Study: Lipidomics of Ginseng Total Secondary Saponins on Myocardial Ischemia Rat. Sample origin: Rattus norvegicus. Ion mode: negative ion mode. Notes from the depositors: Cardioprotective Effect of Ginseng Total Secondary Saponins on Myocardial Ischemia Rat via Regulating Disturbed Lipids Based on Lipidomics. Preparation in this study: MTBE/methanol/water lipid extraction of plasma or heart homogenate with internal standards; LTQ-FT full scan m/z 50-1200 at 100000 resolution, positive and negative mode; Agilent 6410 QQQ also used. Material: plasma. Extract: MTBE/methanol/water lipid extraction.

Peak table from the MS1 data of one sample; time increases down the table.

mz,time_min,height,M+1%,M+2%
759.568,12.03,4.5e3,-,-
790.518,12.03,3.4e3,-,-
834.502,12.03,2.9e3,-,-
918.496,12.03,2.3e3,-,-
828.583,12.03,1.5e3,-,-
733.533,12.03,1.3e3,-,-
868.533,12.05,5.0e3,50,-
441.767,12.05,4.8e3,-,-
850.614,12.05,4.7e3,-,-
951.523,12.05,3.6e3,-,-
909.525,12.05,2.0e3,-,-
862.561,12.05,1.2e3,-,-
910.524,12.10,2.9e3,-,-
986.536,12.12,3.3e3,-,-
860.584,12.12,2.1e3,-,-
850.818,12.14,2.8e3,-,-
851.703,12.14,1.9e3,-,-
851.535,12.16,5.8e3,-,-
850.357,12.16,3.5e3,128,-
850.843,12.16,3.1e3,-,-
850.767,12.16,3.1e3,-,-
850.791,12.16,2.8e3,-,-
851.689,12.16,2.8e3,-,-
850.904,12.16,2.6e3,86,-
850.313,12.16,2.6e3,238,-
851.402,12.16,2.6e3,-,-
747.254,12.16,2.0e3,130,-
850.301,12.16,1.9e3,143,-
747.288,12.16,1.9e3,137,-
850.886,12.16,1.7e3,136,-
850.878,12.16,1.6e3,134,-
747.984,12.16,1.5e3,-,-
849.613,12.17,5.3e3,-,-
761.582,12.17,2.9e3,-,-
748.694,12.17,2.7e3,-,-
747.326,12.17,2.6e3,95,-
747.870,12.17,2.1e3,83,-
747.314,12.17,1.9e3,-,-
747.887,12.17,1.8e3,106,-
747.919,12.17,1.7e3,-,-
850.933,12.17,1.3e3,-,-
748.673,12.19,3.2e3,-,-
747.814,12.19,3.1e3,-,-
747.771,12.19,3.0e3,58,-
747.779,12.19,2.8e3,62,-
747.244,12.19,2.7e3,118,-
747.874,12.19,2.7e3,67,-
747.859,12.19,2.6e3,-,-
747.846,12.19,2.5e3,-,-
748.735,12.19,2.4e3,-,-
747.190,12.19,2.3e3,-,-
747.294,12.19,2.1e3,122,-
747.301,12.19,2.0e3,126,-
747.233,12.19,1.9e3,-,-
747.854,12.19,1.8e3,-,-
747.942,12.19,1.8e3,148,-
747.178,12.19,1.8e3,-,-
747.893,12.19,1.7e3,107,-
738.509,12.19,1.6e3,-,-
747.900,12.19,1.5e3,103,-
746.934,12.19,1.5e3,117,-
850.957,12.19,1.4e3,107,-
746.982,12.19,1.4e3,194,-
747.955,12.19,1.4e3,97,-
747.126,12.19,1.2e3,-,-
747.279,12.21,3.0e3,95,-
748.470,12.21,2.7e3,72,-
786.577,12.21,2.5e3,-,-
791.594,12.21,2.3e3,-,-
747.926,12.21,2.2e3,90,-
748.687,12.21,2.1e3,-,-
747.206,12.21,1.9e3,-,-
747.907,12.21,1.9e3,86,-
831.528,12.22,5.2e3,-,-
869.556,12.22,4.7e3,-,-
791.490,12.22,3.0e3,-,-
910.523,12.28,6.4e3,47,-
826.803,12.28,3.2e3,-,-
827.591,12.30,5.6e3,-,-
826.268,12.30,2.3e3,-,-
827.751,12.30,1.9e3,-,-
886.709,12.31,4.1e3,-,-
886.695,12.31,3.8e3,-,-
885.122,12.31,3.4e3,68,-
885.929,12.31,2.6e3,106,-
834.565,12.33,6.4e3,69,-
885.772,12.33,6.4e3,-,-
886.395,12.33,4.3e3,-,-
885.192,12.33,4.3e3,-,-
885.843,12.33,4.2e3,100,-
886.230,12.33,3.3e3,-,-
852.532,12.33,2.7e3,-,-
801.806,12.33,1.7e3,-,-
803.684,12.34,5.2e3,-,-
855.584,12.34,4.4e3,-,-
803.677,12.34,4.3e3,-,-
802.761,12.34,3.9e3,-,-
802.773,12.34,3.9e3,65,-
802.784,12.34,3.8e3,-,-
802.152,12.34,3.7e3,-,-
803.475,12.34,3.6e3,-,-
802.117,12.34,3.4e3,-,-
803.991,12.34,3.1e3,-,-
803.693,12.34,3.0e3,-,-
802.163,12.34,2.7e3,-,-
802.129,12.34,2.7e3,-,-
802.925,12.34,2.3e3,-,-
802.054,12.34,2.1e3,-,-
802.353,12.36,6.0e3,110,-
802.289,12.36,4.7e3,84,-
802.314,12.36,4.5e3,219,-
802.841,12.36,4.2e3,-,-
803.699,12.36,3.9e3,-,-
802.214,12.36,3.4e3,147,-
802.805,12.36,3.1e3,-,-
803.912,12.36,2.6e3,-,-
802.191,12.36,2.3e3,-,-
801.933,12.36,1.9e3,219,-
802.908,12.36,1.9e3,-,-
802.176,12.38,2.4e3,-,-
802.073,12.38,2.1e3,-,-
801.913,12.38,1.8e3,219,-
802.895,12.38,1.6e3,-,-
802.230,12.39,3.0e3,-,-
802.285,12.39,2.9e3,-,-
801.960,12.39,2.5e3,159,-
426.288,12.41,4.4e3,-,-
861.520,12.41,2.9e3,-,-
829.656,12.43,2.6e3,-,-
913.535,12.46,1.4e3,-,-
880.568,12.48,5.7e3,56,-
509.298,12.48,3.5e3,-,-
879.141,12.48,2.0e3,138,-
866.592,12.50,6.3e3,-,-
878.343,12.50,3.7e3,149,-
878.893,12.50,2.2e3,-,-
878.865,12.50,2.2e3,-,-
878.818,12.50,1.9e3,-,-
879.187,12.50,1.6e3,193,-
878.322,12.51,2.2e3,154,-
878.958,12.51,1.7e3,84,-
879.119,12.51,1.6e3,130,-
879.750,12.51,1.5e3,-,-
806.547,12.53,4.3e3,-,-
408.288,12.53,4.0e3,-,-
677.498,12.53,2.5e3,-,-
878.394,12.53,2.3e3,183,-
803.197,12.55,4.9e3,-,-
906.585,12.55,4.1e3,-,-
602.387,12.55,3.5e3,-,-
875.565,12.55,3.5e3,-,-
836.518,12.57,2.5e3,-,-
867.597,12.58,2.7e3,-,-
837.551,12.60,5.0e3,-,-
912.552,12.62,4.1e3,-,-
855.292,12.62,3.5e3,-,-
854.181,12.62,2.2e3,-,-
855.450,12.63,6.1e3,-,-
854.877,12.63,6.0e3,81,-
854.814,12.63,5.8e3,-,-
855.433,12.63,5.8e3,-,-
854.340,12.63,5.2e3,118,-
854.293,12.63,5.2e3,140,-
854.913,12.63,5.0e3,100,-
855.353,12.63,4.9e3,178,-
854.939,12.63,4.9e3,91,-
854.331,12.63,4.8e3,125,-
854.904,12.63,4.8e3,79,-
854.974,12.63,4.7e3,163,-
854.964,12.63,4.6e3,-,-
854.313,12.63,4.5e3,143,-
854.886,12.63,4.5e3,108,-
854.267,12.63,4.2e3,-,-
854.322,12.63,4.0e3,154,-
854.920,12.63,4.0e3,91,-
855.045,12.63,3.9e3,123,-
854.992,12.63,3.9e3,119,-
855.159,12.63,3.8e3,199,-
855.273,12.63,3.7e3,-,-
854.159,12.63,3.6e3,-,-
855.054,12.63,3.6e3,136,-
898.620,12.63,3.3e3,-,-
854.202,12.63,3.3e3,-,-
854.220,12.63,3.1e3,-,-
855.883,12.63,2.3e3,-,-
854.083,12.65,3.5e3,192,-
830.931,12.68,3.8e3,81,-
831.447,12.68,3.4e3,92,-
830.139,12.68,3.3e3,-,-
830.164,12.68,3.2e3,-,-
830.073,12.68,2.4e3,-,-
831.845,12.68,2.2e3,-,-
829.402,12.68,1.8e3,-,-
829.808,12.68,1.3e3,-,-
828.594,12.68,1.3e3,-,-
831.684,12.70,6.0e3,44,-
830.345,12.70,5.2e3,90,-
830.337,12.70,5.1e3,111,-
830.870,12.70,4.9e3,58,-
830.329,12.70,4.9e3,107,-
830.312,12.70,4.8e3,118,-
830.230,12.70,4.7e3,-,-
830.304,12.70,4.6e3,115,-
831.733,12.70,4.6e3,-,-
830.320,12.70,4.4e3,110,-
830.255,12.70,4.3e3,-,-
830.912,12.70,4.2e3,59,-
830.879,12.70,4.2e3,68,-
831.724,12.70,4.2e3,-,-
830.189,12.70,4.2e3,45,-
830.979,12.70,4.0e3,136,-
830.862,12.70,4.0e3,60,-
830.296,12.70,4.0e3,139,-
831.766,12.70,4.0e3,-,-
830.895,12.70,4.0e3,85,-
831.750,12.70,3.9e3,-,-
831.005,12.70,3.9e3,159,-
830.964,12.70,3.8e3,-,-
831.759,12.70,3.6e3,-,-
830.920,12.70,3.5e3,123,-
830.156,12.70,3.2e3,-,-
830.956,12.70,3.2e3,85,-
830.212,12.70,3.0e3,-,-
830.946,12.70,2.8e3,96,-
829.933,12.70,2.7e3,191,-
830.030,12.70,2.6e3,228,-
830.056,12.70,2.6e3,73,-
830.045,12.70,2.4e3,-,-
829.948,12.70,2.1e3,223,-
829.646,12.70,1.4e3,-,-
830.238,12.72,3.9e3,-,-
830.278,12.72,3.5e3,78,47
830.262,12.72,3.0e3,-,-
831.823,12.72,2.3e3,-,-
830.196,12.72,2.3e3,83,-
831.877,12.72,2.2e3,-,-
829.842,12.72,2.0e3,152,-
829.776,12.72,2.0e3,142,-
874.618,12.73,4.8e3,-,-
831.708,12.73,4.6e3,-,-
830.903,12.73,3.9e3,81,-
415.290,12.73,3.8e3,-,-
788.545,12.77,5.6e3,-,-
915.572,12.77,5.4e3,-,-
966.569,12.77,3.9e3,-,-
834.527,12.77,3.4e3,-,-
856.651,12.77,3.1e3,-,-
888.551,12.79,5.2e3,82,-
886.580,12.79,2.2e3,-,-
912.552,12.79,1.6e3,-,-
936.596,12.80,6.1e3,-,-
810.528,12.80,4.0e3,-,-
428.309,12.80,2.8e3,-,-
870.578,12.80,2.2e3,-,-
885.599,12.80,1.4e3,-,-
857.497,12.80,1.1e3,-,-
873.672,12.82,5.8e3,32,-
780.569,12.82,5.2e3,-,-
602.387,12.82,4.8e3,-,-
857.550,12.82,1.3e3,-,-
908.601,12.84,4.5e3,44,-
914.569,12.84,3.5e3,-,-
792.556,12.84,2.5e3,-,-
422.310,12.84,1.7e3,-,-
713.457,12.84,1.3e3,-,-
768.556,12.86,4.7e3,-,-
939.643,12.88,4.8e3,-,-
870.549,12.88,3.8e3,37,-
894.625,12.88,3.2e3,-,-
829.580,12.88,2.6e3,-,-
854.630,12.88,2.5e3,-,-
742.500,12.88,2.0e3,-,-
845.593,12.88,1.7e3,-,-
844.656,12.88,1.7e3,-,-
808.505,12.89,2.7e3,-,-
834.507,12.91,1.5e3,-,-
835.521,12.91,1.3e3,-,-
844.642,12.91,9.7e2,-,-
832.416,12.93,1.5e3,-,-
890.567,12.95,5.0e3,89,-
916.569,12.95,4.9e3,-,-
416.309,12.95,4.8e3,-,-
968.584,12.95,3.1e3,-,-
769.623,12.98,6.0e3,-,-
856.702,12.98,5.7e3,-,-
429.311,12.98,4.8e3,-,-
923.623,12.98,3.4e3,-,-
855.868,12.98,3.3e3,-,-
855.429,12.98,3.0e3,160,-
610.419,12.98,2.7e3,-,-
855.944,12.98,2.5e3,-,-
856.049,12.98,2.0e3,121,-
855.901,12.98,1.9e3,-,-
855.280,12.98,1.5e3,-,-
848.595,13.00,6.1e3,-,-
856.595,13.00,5.0e3,30,-
677.498,13.00,4.7e3,35,-
855.919,13.00,2.6e3,84,-
856.775,13.00,2.2e3,-,-
855.931,13.00,1.9e3,-,-
718.540,13.02,5.9e3,-,-
894.673,13.02,5.7e3,63,-
875.613,13.02,5.2e3,-,-
941.641,13.02,4.5e3,-,-
762.514,13.02,2.2e3,-,-
610.542,13.03,6.0e3,-,-
881.676,13.03,5.1e3,-,-
887.603,13.03,4.7e3,-,-
952.629,13.03,4.1e3,-,-
866.592,13.03,2.0e3,-,-
898.580,13.05,4.5e3,-,-
764.561,13.05,3.4e3,-,-
966.663,13.05,2.0e3,-,-
747.567,13.07,5.6e3,-,-
737.558,13.07,5.4e3,-,-
874.609,13.07,1.8e3,-,-
819.550,13.07,1.3e3,-,-
831.664,13.09,5.3e3,71,-
896.640,13.09,3.5e3,-,-
871.580,13.09,1.9e3,-,-
842.628,13.09,1.9e3,-,-
887.556,13.09,1.8e3,-,-
852.578,13.09,1.7e3,-,-
628.412,13.09,1.4e3,-,-
770.572,13.11,3.0e3,-,-
817.616,13.11,2.2e3,-,-
836.534,13.11,2.1e3,-,-
871.552,13.11,1.8e3,-,-
894.548,13.11,1.6e3,-,-
873.671,13.12,3.6e3,-,-
804.564,13.12,3.0e3,-,-
865.657,13.12,1.9e3,-,-
914.550,13.12,1.8e3,-,-
842.674,13.14,4.4e3,34,-
872.579,13.14,2.2e3,-,-
878.649,13.14,2.2e3,-,-
851.564,13.16,3.9e3,-,-
844.561,13.16,2.2e3,-,-
923.582,13.16,1.7e3,-,-
927.622,13.18,5.5e3,-,-
979.636,13.18,5.3e3,72,-
783.639,13.18,5.3e3,47,-
882.672,13.18,5.2e3,51,-
928.641,13.18,4.9e3,65,-
918.610,13.18,3.8e3,-,-
898.655,13.18,3.3e3,-,-
835.643,13.18,3.3e3,-,-
421.835,13.18,3.0e3,-,-
873.580,13.18,2.4e3,-,-
836.566,13.18,1.8e3,-,-
821.566,13.18,1.6e3,-,-
895.553,13.18,1.1e3,-,-
863.555,13.20,2.1e3,-,-
792.533,13.20,2.1e3,-,-
870.549,13.22,3.8e3,-,-
826.679,13.22,2.5e3,-,-
742.500,13.22,2.3e3,-,-
928.624,13.23,5.6e3,-,-
417.312,13.23,5.5e3,-,-
850.609,13.23,3.5e3,-,-
918.584,13.23,3.3e3,-,-
826.592,13.23,3.2e3,-,-
950.676,13.25,2.6e3,-,-
799.661,13.27,4.9e3,-,-
601.394,13.27,4.6e3,-,-
826.536,13.27,1.9e3,-,-
901.703,13.29,6.3e3,-,-
858.496,13.29,4.2e3,89,-
858.532,13.29,4.2e3,-,-
858.788,13.29,3.9e3,-,-
857.953,13.29,3.7e3,86,-
857.334,13.29,3.7e3,131,-
857.937,13.29,3.5e3,91,-
857.269,13.29,3.1e3,-,-
858.014,13.29,3.0e3,100,-
858.076,13.29,2.9e3,91,-
857.381,13.29,2.9e3,150,-
858.245,13.29,2.7e3,188,-
857.407,13.29,2.7e3,158,-
858.208,13.29,2.6e3,172,-
857.368,13.29,2.6e3,167,-
858.977,13.29,2.2e3,61,-
858.994,13.29,1.8e3,75,-
857.237,13.29,1.7e3,-,-
677.497,13.30,6.4e3,-,-
857.924,13.30,4.5e3,57,-
858.797,13.30,4.1e3,-,-
857.981,13.30,3.7e3,73,-
857.321,13.30,3.5e3,85,-
857.344,13.30,3.2e3,150,-
857.990,13.30,3.1e3,94,-
857.965,13.30,3.1e3,103,-
858.037,13.30,3.0e3,100,-
858.133,13.30,3.0e3,106,-
858.088,13.30,3.0e3,89,-
858.183,13.30,2.8e3,123,-
858.288,13.30,2.7e3,245,-
858.025,13.30,2.7e3,109,-
858.506,13.30,2.4e3,127,-
857.180,13.30,2.4e3,221,-
